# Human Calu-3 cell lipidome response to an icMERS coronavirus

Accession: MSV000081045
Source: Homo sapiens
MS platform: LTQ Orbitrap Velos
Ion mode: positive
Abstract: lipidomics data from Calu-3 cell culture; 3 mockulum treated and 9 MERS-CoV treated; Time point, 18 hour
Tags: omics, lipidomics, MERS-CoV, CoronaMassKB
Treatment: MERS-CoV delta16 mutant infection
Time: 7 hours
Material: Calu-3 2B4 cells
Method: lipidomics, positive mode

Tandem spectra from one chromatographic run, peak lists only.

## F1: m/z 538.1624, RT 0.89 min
strong (>30%): 505.2411 521.2098
medium (5-30%): 281.0805 283.1693 299.0034 440.2876 474.0743 507.6191 520.2401
weak (<5%): 171.2027 282.0405 300.2435 301.0633 320.2327 379.9778 384.7915 397.9507 411.3667 441.2010 452.8907 502.2209 512.2349

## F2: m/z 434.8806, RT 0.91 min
strong (>30%): 321.0139 322.9058 391.4640
medium (5-30%): 109.0954 120.9933 210.2413 211.0708 212.9989 235.0572 276.1816 292.0876 324.9238 339.0854 346.7462 353.0890 363.0377 375.2776 377.0873 399.2697 416.3607 417.3400 418.0688

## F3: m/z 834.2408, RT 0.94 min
strong (>30%): 355.1418 747.6058
medium (5-30%): 267.0826 269.0064 281.1014 282.1478 285.0594 356.2172 357.3155 372.1033 429.2361 447.2530 503.1984 504.2250 505.0311 578.9827 628.4485 649.6042 745.7579 790.6574 801.2148 811.6996

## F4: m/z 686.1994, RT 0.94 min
strong (>30%): 429.1420 430.0248 431.1817
medium (5-30%): 266.9781 295.9346 341.0872 342.2122 355.2307 356.0796 381.3221 409.8407 447.2743 488.5036 571.5758 595.9003 604.8362 623.0557 626.7433 642.1060 644.7021 650.7936 669.3073

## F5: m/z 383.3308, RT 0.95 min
strong (>30%): 284.9657 365.0685
medium (5-30%): 157.0849 163.2016 177.1794 183.9367 239.2054 253.2610 261.0831 263.0549 265.2883 299.3158 309.3029 322.0704 322.8903 324.0835 327.2156 331.3882 332.6612 340.1087 340.9202 366.1330

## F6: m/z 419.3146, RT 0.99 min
strong (>30%): 272.2368 275.1028 334.7679 374.8355
medium (5-30%): 123.1037 218.9860 224.0815 225.0216 258.0358 281.1799 293.1947 331.3328 332.2573 343.6994 350.0768 358.9776 360.7722 362.8582 375.9361 379.0362 401.0479 401.9386

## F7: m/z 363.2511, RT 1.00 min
strong (>30%): 215.2089 247.2359 279.0434 307.1682 317.3682 318.8910 320.8931 345.0458 346.0413
medium (5-30%): 109.1401 149.0634 223.1153 244.0794 265.1584 266.9707 301.2452 302.7727 303.9908 305.2487 319.9482 328.1390 334.1069

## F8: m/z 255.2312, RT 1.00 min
strong (>30%): 237.2560
medium (5-30%): 127.0376 185.1364 196.2149 229.0767
weak (<5%): 57.9815 74.0546 81.0329 123.0821 140.9460 149.0761 155.0898 157.0615 167.2134 168.1053 170.0935 173.1248 174.0684 186.0148 209.1586 214.1406 220.2388

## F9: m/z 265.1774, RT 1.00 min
strong (>30%): 206.1076 247.2262
medium (5-30%): 97.1170 149.0931 177.1924 193.1707 207.1585 224.0591 237.2558
weak (<5%): 95.0790 123.0849 129.0198 135.0812 153.1374 164.1351 166.9099 169.2216 196.1572 209.1303 211.0268 218.1550 229.1935

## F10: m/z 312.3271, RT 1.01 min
strong (>30%): 252.1912 257.3075 271.2573 294.3602 295.2581
medium (5-30%): 97.0734 183.1582 184.1894 185.0482 190.1634 206.2608 217.0207 226.9976 229.9399 234.2499 250.0203 253.1754 255.0663 266.2674 282.1815 296.1448 299.0064

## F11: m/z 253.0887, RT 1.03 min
strong (>30%): 235.2330
medium (5-30%): 81.1077 99.0436 121.1319 123.1397 125.1082 128.9692 151.0704 175.0047 176.9648 189.2190 191.1724 193.0374 195.0565 197.1434 207.2298 211.0813 217.2018 218.1893 238.0546
weak (<5%): 135.0256 208.1585

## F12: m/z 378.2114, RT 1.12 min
strong (>30%): 156.9953 227.2863 292.9765 296.0880 333.3745 343.2035 361.1566 369.1827
medium (5-30%): 141.1483 188.9157 276.1080 290.1057 301.7952 315.2919 318.9395 335.2983 337.9065 342.1432 354.0095

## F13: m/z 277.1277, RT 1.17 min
strong (>30%): 259.1221
medium (5-30%): 137.1459 141.1475 144.1134 147.1790 151.1586 179.0700 195.8697 199.0800 202.1384 203.1195 205.1502 218.9606 221.1333 234.9704 236.9224 257.8941 260.1754
weak (<5%): 177.2048 191.1325 198.0253

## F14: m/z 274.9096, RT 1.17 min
strong (>30%): 187.0548 214.9712 257.2027
medium (5-30%): 125.0686 128.9813 136.0670 137.0693 140.8852 177.0912 189.1373 190.2097 196.0682 230.9371 234.8626 239.2094 252.0862

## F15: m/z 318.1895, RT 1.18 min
strong (>30%): 301.0529
medium (5-30%): 143.0706 169.1905 175.0327 189.2087 195.1691 205.0390 211.1399 236.2545 259.0496 273.0123 274.8710 277.2115 283.1401 299.8378 302.3332
weak (<5%): 94.0730 109.0741 232.9531 257.3045

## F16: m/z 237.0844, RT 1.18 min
strong (>30%): 195.0092 219.1512
medium (5-30%): 103.0542 135.0640 177.2127 177.9448 181.1308 191.1273 196.0236 200.9390 209.1151
weak (<5%): 85.0603 112.0708 117.0072 123.0878 206.0583 213.8290

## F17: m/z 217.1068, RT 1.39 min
strong (>30%): 155.0305 173.0177 199.1460
medium (5-30%): 111.0083 119.1321 129.0701 200.0694
weak (<5%): 88.9497 100.0670 129.9508 171.1236 174.0389 175.9983

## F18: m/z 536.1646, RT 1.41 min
strong (>30%): 149.0446 281.0507 299.0615 415.0352
medium (5-30%): 95.0263 141.1362 142.9768 147.0655 149.9190 180.0638 221.0833 223.0640 227.7433 242.8526 244.0919 293.7194 326.9633 341.0164 344.9778 417.1012 436.2711

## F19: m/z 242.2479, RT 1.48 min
strong (>30%): 224.2558 225.1834
medium (5-30%): 136.0420 158.1293 167.9792 184.1717 196.1350 197.9839 201.9799 206.1813 207.1419 226.0882
weak (<5%): 100.1302 121.0947 130.0604 130.9207 139.9939 171.2049 179.2053 182.2180 214.1643 216.2104

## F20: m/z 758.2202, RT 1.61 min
strong (>30%): 280.9511 429.1612 503.1653
medium (5-30%): 266.9975 298.8525 340.9721 355.0696 415.1153 519.1466 739.6658
weak (<5%): 189.0987 295.1417 326.9519 359.1227 432.9940 459.2259 509.6962 608.8664 672.6804 698.9832 740.5410 741.2223

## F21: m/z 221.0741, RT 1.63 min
strong (>30%): 221.0737
medium (5-30%): 124.9376 128.9521
weak (<5%): 131.9979 211.1038

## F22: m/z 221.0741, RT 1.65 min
strong (>30%): 203.0887
medium (5-30%): 62.9994 107.0022 109.1387 110.9989 113.0283 119.0470 128.9165 134.8349 137.0777 175.0585 177.0935 179.2288 180.0160 204.0414
weak (<5%): 99.0735 162.0844

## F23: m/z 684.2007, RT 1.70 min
strong (>30%): 429.0959
medium (5-30%): 340.9807 355.1594
weak (<5%): 489.1537 650.7717 666.8172

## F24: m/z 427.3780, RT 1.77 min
strong (>30%): 269.0955
medium (5-30%): 129.0018 185.0109 203.0666 287.1362 297.2155 315.1754 409.0444 418.6907
weak (<5%): 111.0135 141.0038 255.1222 269.7758 283.1143 328.9016 347.0731 364.9675 367.0455 381.3480 383.1282 386.0469 410.1469

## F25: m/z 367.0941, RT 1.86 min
strong (>30%): 309.0585 340.1826 349.3629
medium (5-30%): 135.0985 159.1081 206.9758 251.2561 283.0495 293.2718 308.1580 325.1580 337.2212 347.0761 348.7503 350.1089 367.0952
weak (<5%): 101.0016 128.9319 226.8141 241.2168 310.3295 340.8631

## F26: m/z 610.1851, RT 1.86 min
strong (>30%): 221.0836 355.0697
medium (5-30%): 103.0740 106.0983 118.9194 154.9054 266.9959 281.0506 285.0085 396.8923 403.2480 552.7918

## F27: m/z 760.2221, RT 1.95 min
strong (>30%): 281.0971 282.0599 283.0327 355.1494 415.1888 429.2134 431.1578 504.2548 505.1575 742.6773
medium (5-30%): 221.0710 299.0532 300.0313 343.0190 357.1637 371.1171 503.1883 620.1041 697.7603 744.2696 750.9500 751.6789

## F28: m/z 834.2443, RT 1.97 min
strong (>30%): 355.1301 356.2317 357.1173 747.5766
medium (5-30%): 208.0173 281.9856 283.0965 286.0525 296.1755 301.1703 416.9441 429.2533 431.4390 462.2102 505.2026 649.5607 659.8726 694.8933 733.6362 760.6812 790.7150 815.7355

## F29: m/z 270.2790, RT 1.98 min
strong (>30%): 123.0146 226.0717 226.9633 235.2053 252.2425 253.2209
medium (5-30%): 60.0700 105.0456 110.0959 139.1286 151.1291 152.0215 156.0175 163.1215 168.0697 169.0052 198.9604 206.9669 209.1785 213.9702 225.1398 228.1127

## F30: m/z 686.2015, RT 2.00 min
strong (>30%): 429.1865 430.4647 431.1458
medium (5-30%): 208.0600 285.1063 327.2590 355.2379 356.2478 588.8580 650.1190 650.7281 651.5789 669.1777
weak (<5%): 223.0392 343.1316 357.1738 361.0667 447.2424 516.0953 601.0899 642.0369 643.1705
